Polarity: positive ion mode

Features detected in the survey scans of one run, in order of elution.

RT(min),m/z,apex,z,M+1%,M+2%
2.18,117.048,1.3e4,-,-,-
2.18,390.206,8.7e3,3,52,-
2.18,559.160,5.2e3,-,-,-
2.18,211.101,4.9e3,-,-,-
2.18,233.084,4.9e3,-,-,-
2.18,218.977,4.4e3,-,-,-
2.18,561.157,3.5e3,-,-,-
2.18,329.200,6.4e3,2,41,-
2.18,291.078,4.7e3,-,-,-
2.18,430.701,4.5e3,2,52,-
2.18,70.013,4.5e3,-,-,-
2.18,330.171,4.4e3,2,43,-
2.19,349.146,1.7e4,2,33,-
2.19,236.999,3.5e3,-,-,-
2.19,408.885,7.4e3,3,48,-
2.19,345.196,6.2e3,2,35,-
2.19,659.338,5.4e3,1,40,-
2.19,543.621,5.2e3,3,90,-
2.20,389.238,7.7e3,-,-,-
2.20,207.109,6.1e3,-,-,-
2.20,201.042,5.6e3,-,-,-
2.21,543.274,3.9e3,-,-,-
2.22,334.160,1.2e4,-,-,-
2.22,267.136,7.9e3,-,-,-
2.22,334.825,6.1e3,3,91,-
2.22,218.974,4.1e3,-,-,-
2.22,483.754,3.8e3,-,-,-
2.22,482.757,2.7e4,2,45,-
2.22,446.260,8.4e3,-,-,-
2.22,593.326,7.4e3,-,-,-
2.22,228.100,4.3e3,-,-,-
2.23,729.412,2.2e4,1,32,-
2.23,213.158,6.2e3,-,-,-
2.23,403.565,4.5e3,-,-,-
2.23,384.184,2.7e4,-,-,-
2.23,630.344,1.5e4,1,24,-
2.23,256.459,1.4e4,3,39,-
2.23,472.757,1.2e4,2,52,-
2.23,356.206,9.5e3,2,41,-
2.23,430.226,4.8e3,-,-,-
